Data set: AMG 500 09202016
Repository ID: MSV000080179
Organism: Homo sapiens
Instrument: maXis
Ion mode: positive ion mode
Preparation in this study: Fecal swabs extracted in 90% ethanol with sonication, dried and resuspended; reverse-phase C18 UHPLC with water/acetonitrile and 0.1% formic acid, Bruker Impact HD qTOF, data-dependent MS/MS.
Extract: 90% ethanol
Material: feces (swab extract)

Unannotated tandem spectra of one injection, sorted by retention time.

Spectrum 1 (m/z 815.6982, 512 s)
• 311.2961 — 100.0,
• 312.2997 — 19.4,
• 313.3010 — 2.6,
• 813.6086 — 15.2

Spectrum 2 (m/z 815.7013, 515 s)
• 311.2961 — 100.0,
• 312.2994 — 17.6,
• 313.3011 — 2.6,
• 813.6066 — 11.6

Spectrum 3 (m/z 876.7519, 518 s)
• 117.0924 — 6.9,
• 283.2641 — 22.4,
• 284.2656 — 4.9,
• 309.2752 — 3.0,
• 310.2846 — 3.2,
• 311.2957 — 78.9,
• 312.3009 — 14.2,
• 872.6575 — 3.8,
• 873.6564 — 3.3,
• 876.7501 — 100.0

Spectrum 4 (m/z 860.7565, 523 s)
• 117.0913 — 9.6,
• 283.2654 — 10.0,
• 309.2802 — 22.9,
• 310.2852 — 6.9,
• 311.2964 — 60.1,
• 312.3012 — 9.8,
• 856.6837 — 100.0,
• 857.6901 — 27.1,
• 858.6875 — 7.0,
• 860.7560 — 73.3

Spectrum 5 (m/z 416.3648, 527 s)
• 108.0544 — 5.2,
• 135.0803 — 7.5,
• 150.0680 — 14.6,
• 151.0771 — 100.0,
• 177.0918 — 13.0,
• 191.1058 — 17.4,
• 192.1090 — 5.2,
• 205.1232 — 4.8,
• 414.3815 — 16.0,
• 416.3672 — 67.4

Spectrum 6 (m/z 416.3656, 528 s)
• 123.0852 — 5.6,
• 149.1011 — 4.8,
• 150.0681 — 5.7,
• 151.0768 — 100.0,
• 152.0824 — 7.4,
• 177.0915 — 10.2,
• 191.1093 — 15.6,
• 205.1215 — 4.4,
• 414.3957 — 3.4,
• 416.3654 — 65.1

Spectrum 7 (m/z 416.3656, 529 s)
• 122.0749 — 7.9,
• 123.0796 — 8.5,
• 135.0850 — 4.7,
• 150.0679 — 18.5,
• 151.0760 — 100.0,
• 152.0809 — 12.2,
• 176.0862 — 6.4,
• 191.1093 — 18.9,
• 414.3894 — 8.6,
• 416.3641 — 89.2

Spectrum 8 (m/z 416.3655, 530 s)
• 122.0735 — 3.4,
• 123.0832 — 2.8,
• 150.0685 — 5.2,
• 151.0763 — 63.0,
• 152.0809 — 8.9,
• 177.0910 — 9.0,
• 191.1071 — 10.8,
• 205.1258 — 8.7,
• 414.3860 — 6.4,
• 416.3665 — 100.0

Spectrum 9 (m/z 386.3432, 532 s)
• 174.1318 — 1.0,
• 202.1250 — 1.9,
• 215.1310 — 1.0,
• 230.1585 — 1.2,
• 354.2841 — 3.6,
• 355.2801 — 2.1,
• 370.3119 — 11.6,
• 371.3174 — 4.4,
• 372.3148 — 1.1,
• 386.3434 — 100.0

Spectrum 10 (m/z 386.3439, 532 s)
• 202.1282 — 2.2,
• 230.1577 — 2.1,
• 245.1758 — 1.5,
• 258.1868 — 1.3,
• 354.2808 — 2.4,
• 355.2848 — 3.0,
• 356.2891 — 1.3,
• 370.3128 — 16.4,
• 371.3178 — 2.6,
• 386.3427 — 100.0

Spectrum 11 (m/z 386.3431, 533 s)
• 228.1365 — 2.3,
• 230.1514 — 2.1,
• 258.1875 — 1.7,
• 341.2746 — 1.4,
• 354.2775 — 4.7,
• 356.3062 — 2.8,
• 370.3127 — 15.8,
• 371.3155 — 5.6,
• 384.2964 — 1.5,
• 386.3438 — 100.0

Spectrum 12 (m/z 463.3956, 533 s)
• 80.9727 — 4.0,
• 95.0872 — 3.6,
• 98.9853 — 100.0,
• 116.9973 — 5.9,
• 144.1458 — 2.8,
• 205.1909 — 2.7,
• 460.3586 — 3.9,
• 461.3848 — 15.6,
• 461.4949 — 2.8,
• 463.4012 — 7.4

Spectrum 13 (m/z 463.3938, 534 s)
• 76.9189 — 2.8,
• 81.0703 — 2.4,
• 95.0954 — 2.7,
• 98.9852 — 100.0,
• 116.9970 — 8.3,
• 225.0016 — 2.7,
• 311.2899 — 5.3,
• 460.3946 — 2.6,
• 461.3835 — 14.8,
• 463.3984 — 25.8

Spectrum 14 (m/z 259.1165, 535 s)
• 79.0538 — 12.1,
• 259.1161 — 100.0

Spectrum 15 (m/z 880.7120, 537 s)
• 227.2020 — 35.9,
• 255.2330 — 97.7,
• 256.2396 — 17.4,
• 283.2658 — 100.0,
• 284.2697 — 26.2,
• 309.2851 — 6.9,
• 311.2959 — 38.9,
• 312.2961 — 6.7,
• 723.5050 — 7.3,
• 880.7068 — 66.6

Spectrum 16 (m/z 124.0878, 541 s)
• 83.0630 — 8.4,
• 124.0879 — 100.0

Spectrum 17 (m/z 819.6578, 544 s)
• 117.0936 — 3.5,
• 227.2021 — 30.6,
• 228.2028 — 4.7,
• 233.1753 — 3.3,
• 255.2345 — 100.0,
• 256.2375 — 14.7,
• 283.2634 — 69.2,
• 284.2672 — 10.1,
• 311.2980 — 31.2,
• 312.3028 — 4.5

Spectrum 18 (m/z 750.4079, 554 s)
• 219.0941 — 15.5,
• 472.1544 — 7.5,
• 693.3489 — 10.6,
• 694.3551 — 7.9,
• 695.3450 — 8.9,
• 709.3807 — 100.0,
• 710.3839 — 37.3,
• 711.3840 — 41.0,
• 712.3849 — 15.2,
• 747.5165 — 8.7

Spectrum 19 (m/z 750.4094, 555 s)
• 219.0944 — 8.4,
• 283.2638 — 6.3,
• 317.0391 — 6.1,
• 693.3478 — 11.4,
• 695.3469 — 5.4,
• 709.3794 — 100.0,
• 710.3856 — 49.9,
• 711.3804 — 45.8,
• 712.3818 — 17.0,
• 747.5287 — 5.8

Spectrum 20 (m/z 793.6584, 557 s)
• 173.1615 — 0.8,
• 283.2661 — 3.5,
• 311.2971 — 1.1,
• 312.2966 — 0.9,
• 651.4542 — 0.8,
• 677.7539 — 0.8,
• 709.3854 — 1.2,
• 737.5563 — 0.8,
• 791.0056 — 0.8,
• 793.6577 — 100.0

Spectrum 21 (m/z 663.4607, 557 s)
• 251.0513 — 32.4,
• 327.0811 — 47.5,
• 383.1450 — 58.3,
• 439.2081 — 69.1,
• 495.2716 — 73.0,
• 496.2731 — 25.3,
• 551.3320 — 40.7,
• 607.3960 — 100.0,
• 608.4003 — 28.9,
• 663.4612 — 79.8

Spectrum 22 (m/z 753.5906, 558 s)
• 219.0973 — 2.9,
• 471.1546 — 2.2,
• 693.3541 — 4.0,
• 694.3370 — 2.9,
• 695.3549 — 3.1,
• 709.3881 — 29.8,
• 710.3865 — 17.7,
• 711.3754 — 18.1,
• 712.3806 — 8.9,
• 753.5901 — 100.0

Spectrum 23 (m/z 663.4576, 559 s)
• 251.0499 — 20.6,
• 327.0809 — 32.8,
• 383.1446 — 42.9,
• 439.2068 — 68.8,
• 440.2112 — 23.4,
• 495.2687 — 64.5,
• 551.3317 — 33.3,
• 607.3951 — 87.6,
• 608.3974 — 34.2,
• 663.4580 — 100.0

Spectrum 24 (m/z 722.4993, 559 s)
• 251.0515 — 12.5,
• 327.0836 — 31.6,
• 383.1436 — 22.4,
• 439.2056 — 41.2,
• 495.2708 — 88.0,
• 496.2727 — 28.4,
• 551.3346 — 35.8,
• 607.3954 — 39.3,
• 663.4580 — 100.0,
• 664.4595 — 50.4

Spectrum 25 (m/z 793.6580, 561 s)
• 210.1376 — 0.9,
• 283.2747 — 0.9,
• 311.2989 — 2.2,
• 495.2780 — 0.8,
• 509.3943 — 1.8,
• 777.0613 — 0.9,
• 790.4655 — 0.9,
• 791.5508 — 3.2,
• 791.6425 — 1.3,
• 793.6575 — 100.0

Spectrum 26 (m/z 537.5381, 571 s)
• 281.2972 — 21.6,
• 282.2828 — 100.0,
• 283.2890 — 16.4,
• 299.3086 — 61.1,
• 300.3043 — 6.4,
• 311.3154 — 3.0,
• 471.7866 — 4.0,
• 499.3111 — 2.9,
• 519.5228 — 3.5,
• 537.5410 — 56.5

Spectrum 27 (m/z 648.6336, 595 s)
• 252.2715 — 9.7,
• 264.2714 — 100.0,
• 265.2749 — 11.7,
• 282.2798 — 19.2,
• 600.6155 — 3.1,
• 612.6123 — 5.6,
• 613.6043 — 3.0,
• 630.6216 — 35.6,
• 631.6205 — 13.7,
• 632.6282 — 6.4

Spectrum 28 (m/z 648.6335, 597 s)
• 252.2713 — 7.6,
• 264.2715 — 100.0,
• 265.2740 — 21.4,
• 282.2834 — 8.1,
• 600.6075 — 2.9,
• 612.6109 — 7.4,
• 613.6105 — 4.1,
• 630.6215 — 42.8,
• 631.6227 — 17.2,
• 632.6308 — 3.5

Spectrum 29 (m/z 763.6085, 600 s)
• 147.1127 — 1.3,
• 184.0726 — 2.3,
• 247.9858 — 1.2,
• 283.2638 — 5.3,
• 284.2696 — 1.6,
• 309.2813 — 28.6,
• 310.2829 — 3.4,
• 760.6665 — 3.1,
• 761.6769 — 1.2,
• 763.6071 — 100.0

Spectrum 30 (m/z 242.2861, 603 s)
• 121.0783 — 11.5,
• 242.2879 — 100.0

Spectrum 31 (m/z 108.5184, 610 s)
• 80.9415 — 12.2,
• 87.0048 — 100.0,
• 95.0120 — 37.1,
• 96.0111 — 53.9,
• 96.0582 — 5.9,
• 97.0095 — 31.7,
• 98.0116 — 54.7,
• 98.9413 — 11.3,
• 100.9398 — 8.6

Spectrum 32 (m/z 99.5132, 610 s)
• 74.9380 — 10.7,
• 87.0045 — 68.0,
• 88.0046 — 31.8,
• 90.9478 — 4.7,
• 96.0103 — 48.3,
• 97.0101 — 100.0,
• 97.1107 — 6.9,
• 98.0064 — 11.6

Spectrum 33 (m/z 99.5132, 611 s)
• 78.9988 — 2.4,
• 87.0047 — 45.2,
• 88.0061 — 22.4,
• 89.0022 — 2.3,
• 92.9506 — 2.9,
• 96.0101 — 66.5,
• 97.0107 — 100.0,
• 98.0082 — 14.7

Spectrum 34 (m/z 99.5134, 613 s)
• 87.0048 — 75.9,
• 88.0060 — 14.4,
• 89.0051 — 2.9,
• 90.9482 — 3.1,
• 96.0098 — 100.0,
• 97.0104 — 67.3,
• 98.0082 — 5.1

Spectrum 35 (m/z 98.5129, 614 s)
• 77.9970 — 3.6,
• 82.0057 — 3.9,
• 86.0073 — 8.1,
• 86.9831 — 3.4,
• 87.0046 — 50.0,
• 87.0381 — 3.6,
• 88.0052 — 7.8,
• 90.9470 — 6.2,
• 96.0097 — 100.0,
• 97.0106 — 40.4

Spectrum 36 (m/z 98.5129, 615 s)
• 86.0093 — 14.0,
• 87.0042 — 66.2,
• 88.0093 — 6.0,
• 90.9473 — 6.0,
• 95.0134 — 13.1,
• 95.0290 — 3.6,
• 96.0104 — 100.0,
• 97.0115 — 23.8

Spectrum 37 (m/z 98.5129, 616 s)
• 74.9559 — 4.8,
• 78.0038 — 6.6,
• 86.0065 — 14.2,
• 87.0046 — 33.3,
• 87.0958 — 3.4,
• 88.9522 — 3.7,
• 90.9440 — 7.7,
• 95.0128 — 19.5,
• 96.0095 — 100.0,
• 97.0112 — 3.5

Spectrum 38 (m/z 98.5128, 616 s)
• 86.0064 — 13.4,
• 87.0050 — 68.8,
• 87.1023 — 5.8,
• 88.9516 — 7.1,
• 92.9840 — 3.0,
• 95.0112 — 4.3,
• 95.0288 — 4.3,
• 96.0100 — 100.0,
• 97.0108 — 8.9

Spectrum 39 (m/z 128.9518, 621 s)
• 74.9503 — 3.5,
• 88.9724 — 5.8,
• 104.9439 — 6.0,
• 106.9669 — 5.0,
• 114.9723 — 100.0,
• 116.9731 — 6.6,
• 118.9450 — 4.3,
• 128.9517 — 45.1

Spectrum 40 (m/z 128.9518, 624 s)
• 90.9480 — 4.5,
• 104.9442 — 5.5,
• 106.9946 — 5.3,
• 111.9704 — 6.0,
• 114.9245 — 4.8,
• 114.9712 — 94.3,
• 117.9370 — 5.0,
• 118.9457 — 11.7,
• 128.9497 — 100.0

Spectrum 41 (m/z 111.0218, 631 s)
• 87.0047 — 100.0,
• 90.9474 — 4.2,
• 95.9887 — 6.6,
• 96.0100 — 75.2,
• 97.0095 — 15.9,
• 99.0153 — 21.1,
• 99.9463 — 3.5,
• 100.9435 — 5.7,
• 105.0143 — 22.1,
• 106.0136 — 7.3

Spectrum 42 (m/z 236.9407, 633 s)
• 155.9754 — 20.1,
• 168.9270 — 12.3,
• 169.9320 — 38.1,
• 186.9373 — 19.0,
• 203.8824 — 10.5,
• 203.9404 — 19.0,
• 207.8859 — 11.8,
• 213.9254 — 100.0,
• 218.9306 — 12.3,
• 231.9365 — 13.1

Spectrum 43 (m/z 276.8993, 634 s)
• 168.9273 — 32.0,
• 169.9357 — 48.5,
• 183.9134 — 39.7,
• 195.9168 — 25.0,
• 203.9392 — 41.2,
• 213.9249 — 80.1,
• 231.9351 — 100.0,
• 252.8825 — 25.4,
• 253.8852 — 49.3,
• 254.9537 — 26.5

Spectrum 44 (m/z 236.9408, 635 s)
• 155.9786 — 16.4,
• 167.9222 — 21.4,
• 169.9335 — 14.0,
• 186.9331 — 28.1,
• 201.9220 — 22.7,
• 203.9408 — 18.7,
• 213.9221 — 100.0,
• 214.0098 — 10.8,
• 224.9438 — 10.8,
• 231.9310 — 28.4

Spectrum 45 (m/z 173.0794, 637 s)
• 89.9384 — 27.0,
• 107.9487 — 36.5,
• 122.0188 — 27.6,
• 125.9603 — 32.2,
• 130.9685 — 36.5,
• 148.9776 — 100.0,
• 149.9817 — 14.1,
• 150.0121 — 36.5,
• 155.9739 — 12.0,
• 173.0805 — 25.5

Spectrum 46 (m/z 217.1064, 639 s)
• 111.9700 — 9.7,
• 114.9755 — 10.9,
• 115.0640 — 9.7,
• 155.9763 — 13.4,
• 156.0208 — 10.0,
• 157.9637 — 11.1,
• 174.0182 — 10.0,
• 192.9876 — 10.0,
• 212.9503 — 15.6,
• 217.1054 — 100.0

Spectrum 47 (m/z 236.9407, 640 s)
• 155.9760 — 53.6,
• 169.9362 — 52.7,
• 179.9257 — 34.2,
• 183.9220 — 29.5,
• 186.9384 — 16.9,
• 201.9172 — 16.9,
• 203.9380 — 25.3,
• 204.9506 — 40.5,
• 213.9239 — 100.0,
• 219.9328 — 22.8

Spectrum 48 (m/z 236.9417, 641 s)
• 155.9777 — 25.3,
• 167.9137 — 26.5,
• 168.9328 — 13.1,
• 169.9340 — 44.9,
• 183.9100 — 18.5,
• 186.9409 — 33.0,
• 203.9436 — 18.8,
• 213.9209 — 100.0,
• 219.9371 — 16.1,
• 231.9338 — 53.3

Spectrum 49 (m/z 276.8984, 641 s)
• 160.9568 — 23.7,
• 185.9285 — 23.4,
• 203.9386 — 36.5,
• 211.9315 — 26.6,
• 213.8939 — 23.4,
• 213.9240 — 100.0,
• 231.9346 — 98.2,
• 236.9387 — 40.5,
• 253.8838 — 47.1,
• 254.9537 — 32.1

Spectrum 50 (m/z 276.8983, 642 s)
• 169.9332 — 26.4,
• 201.9227 — 29.4,
• 203.9389 — 36.4,
• 211.9298 — 60.2,
• 213.9219 — 100.0,
• 229.9371 — 31.2,
• 231.9354 — 80.1,
• 236.9399 — 71.0,
• 253.8788 — 61.5,
• 254.9472 — 37.7

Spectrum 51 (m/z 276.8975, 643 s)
• 169.9345 — 19.0,
• 211.9411 — 18.7,
• 213.9231 — 100.0,
• 226.8956 — 40.5,
• 229.9399 — 43.7,
• 230.0015 — 21.0,
• 231.9354 — 23.0,
• 247.8873 — 21.4,
• 253.8797 — 24.6,
• 254.9477 — 25.0

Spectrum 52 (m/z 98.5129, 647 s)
• 86.0071 — 11.9,
• 87.0062 — 94.6,
• 90.9481 — 47.9,
• 95.0113 — 27.2,
• 96.0098 — 100.0

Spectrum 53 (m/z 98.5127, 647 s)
• 87.0048 — 99.7,
• 88.0065 — 11.2,
• 95.0111 — 10.3,
• 96.0106 — 100.0

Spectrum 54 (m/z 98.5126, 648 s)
• 86.0062 — 27.2,
• 87.0058 — 100.0,
• 90.9471 — 7.6,
• 95.0123 — 9.3,
• 96.0100 — 71.1

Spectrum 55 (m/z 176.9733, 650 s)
• 90.9464 — 15.1,
• 114.9722 — 100.0,
• 125.9676 — 22.4,
• 128.9511 — 40.4,
• 132.9946 — 14.7,
• 135.9440 — 65.7,
• 145.9884 — 14.7,
• 153.9574 — 33.9,
• 155.9731 — 16.3,
• 176.9714 — 20.8

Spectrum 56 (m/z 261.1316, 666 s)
• 105.9343 — 6.5,
• 148.9925 — 9.9,
• 180.8759 — 14.2,
• 198.1903 — 8.6,
• 210.9049 — 5.9,
• 231.9168 — 10.2,
• 236.8825 — 6.8,
• 238.9502 — 10.5,
• 239.9632 — 5.9,
• 261.1349 — 100.0

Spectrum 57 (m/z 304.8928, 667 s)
• 166.9430 — 21.6,
• 215.9045 — 27.2,
• 226.8936 — 95.0,
• 251.8843 — 24.9,
• 253.8822 — 100.0,
• 254.8834 — 28.3,
• 263.9058 — 19.3,
• 280.8796 — 21.3,
• 281.8766 — 39.5,
• 303.1465 — 56.9

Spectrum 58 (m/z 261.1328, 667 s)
• 124.0891 — 10.3,
• 155.9810 — 7.1,
• 156.9790 — 9.4,
• 205.1961 — 13.5,
• 219.9328 — 8.5,
• 223.9275 — 11.2,
• 236.8821 — 8.8,
• 237.8595 — 10.0,
• 258.8062 — 14.4,
• 261.1330 — 100.0

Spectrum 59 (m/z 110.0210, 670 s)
• 86.0071 — 24.1,
• 87.0047 — 94.8,
• 87.0369 — 6.7,
• 87.0958 — 6.6,
• 90.9518 — 5.5,
• 95.0121 — 5.4,
• 96.0103 — 100.0,
• 98.0076 — 5.2,
• 104.9966 — 6.6,
• 105.0154 — 8.5

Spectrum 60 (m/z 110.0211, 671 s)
• 77.9978 — 4.9,
• 86.0083 — 12.7,
• 87.0054 — 48.2,
• 95.0092 — 9.6,
• 96.0099 — 100.0,
• 96.1169 — 2.2,
• 98.0145 — 6.0,
• 99.9380 — 3.2,
• 105.0149 — 4.1,
• 106.0155 — 6.8

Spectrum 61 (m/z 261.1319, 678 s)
• 126.9743 — 11.9,
• 214.9057 — 10.4,
• 218.8687 — 14.4,
• 236.8995 — 13.3,
• 250.9036 — 10.4,
• 254.8510 — 8.1,
• 261.1342 — 100.0

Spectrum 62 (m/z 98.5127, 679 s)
• 87.0066 — 25.4,
• 95.0120 — 34.7,
• 96.0093 — 100.0

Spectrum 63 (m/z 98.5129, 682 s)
• 77.0014 — 10.7,
• 86.0071 — 13.4,
• 87.0058 — 38.1,
• 90.9476 — 7.8,
• 95.0102 — 12.7,
• 96.0106 — 100.0

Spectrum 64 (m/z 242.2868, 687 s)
• 143.9908 — 7.1,
• 160.9262 — 12.4,
• 197.1584 — 11.1,
• 201.1861 — 4.9,
• 242.2847 — 100.0

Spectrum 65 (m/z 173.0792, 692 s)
• 121.9672 — 7.6,
• 167.9595 — 28.6,
• 173.0771 — 100.0

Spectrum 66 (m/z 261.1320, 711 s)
• 85.0623 — 12.0,
• 130.0775 — 9.6,
• 143.1034 — 4.8,
• 202.1832 — 9.6,
• 261.1292 — 100.0

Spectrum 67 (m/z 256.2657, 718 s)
• 89.0569 — 10.3,
• 157.1128 — 9.6,
• 184.9266 — 4.1,
• 195.1362 — 6.4,
• 208.1251 — 8.4,
• 216.8992 — 8.4,
• 256.2638 — 100.0

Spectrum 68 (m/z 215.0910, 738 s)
• 177.1026 — 10.7,
• 215.0896 — 100.0

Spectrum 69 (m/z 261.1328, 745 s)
• 113.0593 — 8.6,
• 139.1127 — 10.9,
• 144.9257 — 6.3,
• 199.0967 — 10.0,
• 208.8797 — 4.3,
• 231.9250 — 6.9,
• 259.1086 — 15.2,
• 261.1327 — 100.0

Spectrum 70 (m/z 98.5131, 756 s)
• 86.0079 — 19.8,
• 87.0062 — 100.0,
• 88.0084 — 8.1,
• 89.9621 — 4.5,
• 90.9478 — 14.3,
• 95.0123 — 34.2,
• 96.0101 — 98.4,
• 97.0093 — 9.1

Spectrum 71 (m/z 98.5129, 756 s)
• 77.9981 — 4.2,
• 86.0079 — 10.6,
• 87.0053 — 55.9,
• 88.9632 — 3.3,
• 90.9468 — 6.4,
• 94.9785 — 3.4,
• 96.0098 — 100.0,
• 97.0100 — 6.2

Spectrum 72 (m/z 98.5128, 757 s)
• 77.9967 — 3.4,
• 86.0073 — 10.3,
• 87.0043 — 69.6,
• 87.0797 — 4.8,
• 88.0050 — 5.8,
• 90.9491 — 3.4,
• 95.0116 — 12.5,
• 96.0106 — 100.0,
• 96.9172 — 3.6,
• 97.0098 — 16.7

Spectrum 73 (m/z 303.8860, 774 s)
• 180.8896 — 39.0,
• 181.0407 — 27.3,
• 198.8993 — 30.9,
• 208.8872 — 26.9,
• 215.9110 — 34.5,
• 226.8950 — 100.0,
• 252.8860 — 27.3,
• 253.8835 — 90.6,
• 276.8973 — 31.4,
• 298.8770 — 48.4

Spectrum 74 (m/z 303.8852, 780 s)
• 180.8856 — 24.3,
• 197.8905 — 32.4,
• 208.8857 — 39.9,
• 215.9042 — 32.7,
• 224.8993 — 20.0,
• 226.8962 — 100.0,
• 227.8985 — 29.8,
• 253.8799 — 88.3,
• 254.8874 — 26.2,
• 298.8769 — 30.8

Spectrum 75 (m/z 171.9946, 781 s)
• 88.9465 — 10.6,
• 89.9398 — 12.9,
• 107.9518 — 28.0,
• 110.0107 — 16.1,
• 123.9771 — 16.7,
• 125.9623 — 26.0,
• 130.9671 — 44.4,
• 132.9753 — 11.6,
• 148.0248 — 12.9,
• 148.9795 — 100.0
